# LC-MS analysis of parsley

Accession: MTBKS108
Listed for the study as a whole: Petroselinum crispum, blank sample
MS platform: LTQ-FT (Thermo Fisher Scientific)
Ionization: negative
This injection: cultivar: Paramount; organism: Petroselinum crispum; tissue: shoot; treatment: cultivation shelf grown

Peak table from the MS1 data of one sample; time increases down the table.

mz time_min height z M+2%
615.1974 55.93 5.2e4 - -
552.7479 55.93 4.6e4 - -
789.6319 55.93 4.0e4 - -
924.2665 55.93 3.7e4 - -
1285.2698 55.93 3.6e4 1 -
502.4995 55.93 3.2e4 - -
615.1223 55.93 2.7e4 - -
1265.3200 55.96 5.7e4 1 -
1035.3754 55.96 4.1e4 1 -
615.1269 55.96 3.1e4 - -
615.2159 55.96 2.6e4 - -
617.9891 55.96 2.2e4 - -
123.0365 55.99 6.5e4 - -
991.3474 55.99 4.3e4 1 -
1284.2617 55.99 2.7e4 - -
1253.3333 55.99 2.6e4 1 -
1231.8548 56.03 6.8e4 1 -
1053.4234 56.03 5.7e4 1 -
1231.4104 56.03 5.6e4 1 -
923.2633 56.03 5.2e4 2 -
615.2021 56.03 3.6e4 - -
615.1314 56.03 3.6e4 - -
615.2112 56.03 3.4e4 - -
614.1507 56.03 2.8e4 - -
1088.2756 56.03 2.7e4 - -
1231.4327 56.03 2.6e4 1 -
615.2204 56.03 2.3e4 - -
615.2249 56.03 2.3e4 - -
615.1446 56.06 9.0e4 - -
1335.3648 56.06 6.5e4 - -
483.2452 56.06 4.2e4 - -
615.1881 56.09 1.1e5 - -
469.1510 56.09 7.6e4 - -
1202.3343 56.09 5.0e4 2 -
615.1361 56.09 4.3e4 - -
713.1397 56.09 2.8e4 - -
1227.2293 56.09 2.5e4 - -
943.2689 56.12 8.0e4 1 -
345.4758 56.12 4.8e4 - -
845.0857 56.12 3.8e4 - -
251.2560 56.12 2.3e4 - -
1173.8140 56.15 8.8e4 - -
1277.3238 56.15 7.0e4 1 -
865.2218 56.15 6.7e4 2 -
234.6700 56.15 5.8e4 - -
719.1839 56.15 5.2e4 - -
1205.3364 56.15 4.1e4 - -
1453.3860 56.15 3.9e4 - -
516.8523 56.15 3.3e4 - -
263.2209 56.15 3.0e4 - -
481.5664 56.15 2.5e4 - -
394.8291 56.15 2.4e4 - -
1354.0178 56.18 6.8e4 - -
949.3018 56.18 5.2e4 - -
921.2497 56.18 4.8e4 - -
425.2004 56.18 4.1e4 - -
564.7225 56.18 3.9e4 - -
460.6334 56.18 3.5e4 - -
1173.4300 56.18 2.9e4 - -
510.4956 56.18 2.9e4 - -
558.1224 56.22 1.2e5 - -
690.9420 56.22 1.2e5 - -
846.0785 56.22 8.5e4 - -
841.1343 56.22 8.3e4 - -
1105.4928 56.22 7.6e4 - -
502.5064 56.22 5.1e4 - -
840.1521 56.22 5.0e4 - -
557.0889 56.22 3.0e4 - -
1144.2910 56.25 1.1e5 - -
789.6463 56.25 7.4e4 - -
615.7961 56.25 6.7e4 - -
479.8534 56.25 5.4e4 - -
368.5074 56.25 4.9e4 - -
676.2927 56.25 4.5e4 - -
325.1537 56.25 3.7e4 - -
565.6102 56.25 3.3e4 - -
677.0265 56.28 1.1e5 - -
1234.4328 56.28 8.5e4 1 -
674.4885 56.28 8.0e4 - -
518.8403 56.28 6.9e4 2 -
966.1315 56.28 6.8e4 - -
482.1038 56.28 6.7e4 - -
516.9767 56.28 5.9e4 - -
450.5072 56.28 5.4e4 - -
613.6955 56.28 5.4e4 - -
559.8896 56.28 3.8e4 - -
481.9960 56.28 3.8e4 - -
516.2349 56.28 3.7e4 - -
518.2177 56.28 3.7e4 - -
957.1379 56.28 3.6e4 - -
557.0789 56.28 3.5e4 - -
557.1693 56.28 2.7e4 - -
612.3036 56.28 2.7e4 - -
557.0435 56.28 2.4e4 - -
1124.1279 56.31 1.2e5 - -
1127.6511 56.31 1.2e5 - -
560.3255 56.31 1.2e5 - -
1122.3756 56.31 1.1e5 - -
520.7175 56.31 9.9e4 - -
1125.8867 56.31 9.2e4 - -
562.0761 56.31 8.9e4 - -
560.7623 56.31 8.1e4 - -
520.4664 56.31 8.0e4 1 -
1351.8419 56.31 7.9e4 2 -
480.4943 56.31 7.6e4 - -
481.1369 56.31 7.3e4 - -
1115.1219 56.31 6.3e4 - -
519.7146 56.31 5.8e4 2 -
518.4665 56.31 5.4e4 2 -
518.7158 56.31 5.2e4 - -
519.5896 56.31 5.0e4 2 -
1106.1220 56.31 4.8e4 - -
1117.3243 56.31 4.7e4 - -
557.1567 56.31 4.5e4 - -
670.7169 56.31 4.4e4 - -
1118.8857 56.31 4.4e4 - -
517.2244 56.31 4.3e4 - -
448.2623 56.31 4.2e4 - -
1115.0011 56.31 4.1e4 2 -
1116.4285 56.31 3.7e4 - -
482.8586 56.31 3.5e4 - -
747.8716 56.31 3.4e4 - -
563.5435 56.31 3.3e4 - -
422.7978 56.31 3.2e4 - -
263.2147 56.31 3.0e4 - -
517.8453 56.31 3.0e4 - -
1107.1090 56.31 2.8e4 - -
557.1823 56.31 2.6e4 - -
557.0592 56.31 2.2e4 - -
610.5717 56.35 6.6e4 - -
1115.8393 56.35 6.6e4 3 -
518.0934 56.35 5.9e4 2 -
1116.1568 56.35 5.3e4 1 -
557.0932 56.35 4.4e4 - -
844.0940 56.35 4.1e4 - -
480.8154 56.35 4.0e4 - -
521.0949 56.35 3.7e4 - -
1029.2311 56.35 3.4e4 - -
1351.4767 56.35 3.2e4 - -
1114.9260 56.35 3.2e4 - -
1114.8364 56.35 3.0e4 - -
163.8129 56.35 2.4e4 - -
690.9276 56.39 1.1e5 - -
789.6294 56.39 8.2e4 - -
111.4279 56.39 8.0e4 - -
345.4693 56.39 5.2e4 - -
1115.0311 56.39 4.9e4 3 -
425.1919 56.39 4.1e4 - -
1127.9332 56.39 4.0e4 - -
516.7293 56.39 3.7e4 - -
1116.4584 56.39 3.6e4 - -
564.1319 56.39 3.5e4 - -
1114.9562 56.39 3.4e4 2 -
1114.8067 56.39 3.2e4 - -
559.4403 56.39 3.1e4 - -
1116.5338 56.39 2.8e4 - -
748.6498 56.42 1.2e5 - -
675.7551 56.42 9.6e4 - -
223.2616 56.42 7.8e4 - -
552.7353 56.42 6.3e4 - -
1115.0913 56.42 6.3e4 3 -
751.7781 56.42 6.0e4 - -
561.6377 56.42 5.4e4 - -
611.6094 56.42 5.1e4 - -
345.4586 56.42 5.0e4 - -
1107.7203 56.42 5.0e4 - -
750.9938 56.42 4.2e4 - -
450.7894 56.42 4.0e4 - -
963.5438 56.42 3.9e4 - -
559.4547 56.42 3.8e4 - -
515.8657 56.42 3.6e4 - -
559.0199 56.42 3.4e4 - -
1116.4882 56.42 3.4e4 - -
371.5369 56.42 3.2e4 - -
557.1855 56.42 3.1e4 - -
1114.7616 56.42 3.1e4 3 -
564.4274 56.42 2.7e4 - -
1116.5481 56.42 2.6e4 - -
1116.8211 56.42 2.6e4 3 -
562.3692 56.42 2.4e4 - -
747.0953 56.46 1.2e5 - -
557.1090 56.46 1.1e5 - -
519.2146 56.46 1.0e5 - -
847.0745 56.46 7.4e4 - -
789.6164 56.46 7.3e4 - -
1343.9032 56.46 6.7e4 - -
1115.0760 56.46 6.4e4 3 -
1348.9404 56.46 6.4e4 - -
1115.4284 56.46 4.6e4 1 -
520.9686 56.46 4.4e4 - -
557.1610 56.46 4.0e4 - -
557.0978 56.46 4.0e4 - -
1114.9858 56.46 3.7e4 2 -
480.1743 56.46 3.4e4 - -
1116.3969 56.46 3.4e4 - -
556.9866 56.46 3.3e4 - -
368.4880 56.46 3.2e4 - -
560.0206 56.46 3.1e4 - -
1115.5454 56.46 3.1e4 2 -
1116.4729 56.46 3.0e4 - -
1114.9113 56.46 2.9e4 - -
563.2492 56.46 2.7e4 - -
1114.8213 56.46 2.7e4 - -
1115.6162 56.46 2.6e4 2 -
561.4916 56.46 2.5e4 - -
557.0734 56.46 2.4e4 - -
1118.1853 56.46 2.4e4 - -
690.9170 56.49 1.2e5 - -
502.4891 56.49 7.5e4 - -
839.1727 56.49 7.1e4 - -
517.9690 56.49 6.3e4 - -
1124.5627 56.49 6.1e4 - -
520.3410 56.49 6.1e4 2 -
481.7809 56.49 5.9e4 - -
921.2167 56.49 5.8e4 - -
1114.2662 56.49 5.3e4 - -
1114.7150 56.49 5.3e4 3 -
394.8159 56.49 5.1e4 - -
325.1421 56.49 5.1e4 - -
1129.4207 56.49 4.9e4 - -
483.7241 56.49 4.7e4 - -
1116.4134 56.49 4.7e4 - -
518.3421 56.49 4.6e4 - -
1394.7751 56.49 4.3e4 1 -
517.4724 56.49 4.2e4 - -
1114.9713 56.49 3.8e4 2 -
425.1866 56.49 3.8e4 - -
449.3822 56.49 3.7e4 - -
1114.8809 56.49 3.7e4 1 58
1114.9410 56.49 3.3e4 2 -
1115.5923 56.49 3.2e4 2 -
290.9186 56.49 3.1e4 - -
739.2104 56.49 3.1e4 - -
558.5860 56.49 3.1e4 - -
276.3735 56.49 2.8e4 - -
1115.5741 56.49 2.5e4 - -
251.2480 56.49 2.3e4 - -
1116.6390 56.49 2.2e4 - -
483.0746 56.53 9.7e4 - -
671.9693 56.53 7.1e4 - -
517.3484 56.53 7.0e4 - -
1114.6937 56.53 6.6e4 - -
691.1530 56.53 6.1e4 - -
480.7084 56.53 5.2e4 - -
1126.9099 56.53 5.1e4 - -
349.0930 56.53 5.1e4 - -
1115.0610 56.53 4.2e4 3 -
1103.8611 56.53 4.0e4 - -
921.1866 56.53 3.8e4 - -
611.9560 56.53 3.6e4 - -
745.5488 56.53 3.3e4 - -
482.2114 56.53 3.2e4 - -
1173.3722 56.53 3.1e4 - -
557.2719 56.53 3.0e4 - -
557.1766 56.53 3.0e4 - -
1114.8661 56.53 2.9e4 1 -
501.0155 56.53 2.8e4 - -
562.2223 56.53 2.8e4 - -
1114.7771 56.53 2.8e4 3 -
127.3302 56.53 2.7e4 - -
564.2796 56.53 2.5e4 - -
1116.5032 56.53 2.4e4 3 -
561.3459 56.53 2.3e4 - -
1105.4687 56.56 9.1e4 - -
562.5154 56.56 4.3e4 - -
325.1469 56.56 4.1e4 - -
960.9718 56.56 3.7e4 - -
556.9935 56.56 3.6e4 - -
448.5418 56.56 3.5e4 - -
1115.5312 56.56 3.2e4 - -
557.0819 56.56 3.1e4 - -
554.8386 56.56 3.1e4 - -
554.2688 56.56 2.3e4 - -
845.0849 56.60 4.9e4 - -
655.0993 56.60 4.1e4 - -
1107.6877 56.60 3.1e4 - -
557.1723 56.60 3.0e4 - -
557.1657 56.60 3.0e4 - -
1139.2279 56.60 2.7e4 1 -
559.5997 56.60 2.6e4 - -
1207.2812 56.63 7.7e4 1 -
557.1475 56.66 1.1e5 - -
1169.1888 56.66 5.5e4 1 38
1137.2522 56.70 3.1e4 1 -
557.1170 56.73 8.0e4 - -
1153.2229 56.73 5.0e4 1 -
629.2620 56.82 9.9e4 1 -
1145.2807 56.85 3.0e4 1 19
957.3049 56.88 2.7e4 1 -
943.2676 56.97 4.6e4 1 25
787.2457 57.00 3.2e4 1 -
661.2879 57.00 2.5e4 1 -
1029.3262 57.03 2.2e4 1 16
557.1872 57.07 1.2e5 1 4
587.1405 57.10 9.6e4 1 6
757.4013 57.13 2.6e4 1 12
650.1440 57.13 2.5e4 - -
572.1355 57.17 5.7e4 2 -
605.1514 57.17 2.4e4 - -
1189.2692 57.21 1.2e5 1 25
594.1299 57.21 8.4e4 2 -
577.2289 57.31 1.1e5 1 4
801.2038 57.34 2.4e4 - -
649.1406 57.38 8.8e4 - -
483.2447 57.38 8.6e4 1 2
437.2391 57.38 2.2e4 1 -
855.2353 57.52 4.0e4 1 14
589.3228 57.59 2.4e4 1 -
613.2500 57.62 5.9e4 1 5
833.2513 57.66 4.2e4 1 9
497.2603 57.69 2.9e4 - -
861.2458 57.76 3.3e4 1 13
1087.3102 57.82 2.3e4 1 18
473.1363 57.85 2.6e4 1 -
349.0928 57.88 1.1e5 1 -
1029.2680 57.98 6.4e4 1 19
659.2357 57.98 4.3e4 1 7
925.4809 58.02 2.7e4 1 12
1205.3373 58.09 2.4e4 1 -
933.3191 58.18 2.6e4 1 13
735.2150 58.28 3.7e4 1 8
721.2708 58.32 2.7e4 1 -
513.1402 58.39 5.8e4 - -
857.2513 58.39 4.4e4 1 11
949.3135 58.52 2.4e4 1 20
669.3853 58.55 3.6e4 1 -
577.2867 58.58 2.3e4 1 -
689.3019 58.62 2.3e4 1 -
659.2718 58.72 4.6e4 1 -
674.2748 58.72 4.1e4 1 16
327.2177 58.79 4.7e4 1 -
333.1917 58.82 6.4e4 1 -
379.1973 58.82 5.3e4 1 -
979.3251 58.82 4.6e4 1 17
779.1820 58.82 4.1e4 1 -
933.3187 58.82 2.9e4 1 37
377.1816 58.82 2.2e4 - -
755.3704 58.85 7.9e4 1 9
689.2080 58.93 6.0e4 1 6
735.2137 58.93 3.4e4 1 11
599.2708 59.00 4.8e4 1 -
763.2086 59.17 4.7e4 1 10
1173.3104 59.17 2.6e4 - -
699.2499 59.17 2.3e4 1 11
327.2176 59.26 1.1e5 1 -
1017.4405 59.26 2.6e4 1 14
845.2515 59.32 3.0e4 1 11
981.3046 59.44 6.0e4 1 13
1029.2680 59.77 3.6e4 1 22
571.2033 59.81 3.4e4 1 -
925.4799 59.89 3.2e4 1 13
679.2537 60.18 3.6e4 1 35
659.2717 60.18 3.2e4 1 -
1287.5644 60.21 9.5e4 1 33
706.2727 60.25 6.7e4 1 8
845.2513 60.34 2.7e4 1 -
627.2459 60.48 3.0e4 1 6
405.2129 60.56 1.0e5 1 -
359.2074 60.56 8.5e4 1 -
403.1973 60.56 4.2e4 - -
1035.3348 60.98 4.1e4 1 16
933.3392 61.10 5.6e4 1 17
523.2185 61.47 2.5e4 1 -
793.4371 61.51 7.2e4 1 9
839.4430 61.51 4.5e4 1 13
557.2600 61.73 3.1e4 1 -
933.3392 61.77 2.1e4 1 -
579.2444 61.96 3.6e4 1 -
563.2031 61.99 2.4e4 1 -
513.1401 62.07 2.7e4 1 -
643.2601 62.60 3.9e4 1 5
1032.4954 63.11 4.9e4 1 14
563.2031 63.33 2.7e4 1 -
363.1810 63.75 4.0e4 1 -
1002.4847 64.05 4.4e4 1 17
235.1010 64.47 2.3e4 1 -
559.2757 64.55 2.4e4 1 -
703.1658 64.72 2.2e4 1 -
647.3281 65.06 5.8e4 1 5
809.2295 65.15 3.9e4 1 8
775.2446 65.32 5.7e4 1 9
641.2612 65.36 9.1e4 1 6
859.2813 66.16 3.2e4 1 14
972.4748 66.21 2.4e4 1 15
309.2069 66.25 2.8e4 1 -
693.3327 66.29 7.5e4 1 7
1014.4849 66.29 2.7e4 1 18
883.4171 68.08 3.8e4 1 11
695.3482 68.77 8.0e4 1 6
632.3007 69.86 3.0e4 1 8
646.3160 70.60 4.1e4 1 6
923.3125 71.22 6.0e4 1 16
711.3359 71.59 3.3e4 1 27
738.3545 71.63 2.8e4 1 8
521.2526 72.73 7.6e4 1 26
485.2758 72.76 1.1e5 1 3
1017.5655 72.76 1.0e5 1 19
252.0748 72.80 2.2e4 - -
675.3597 72.99 3.0e4 1 -
844.1159 72.99 2.3e4 1 39
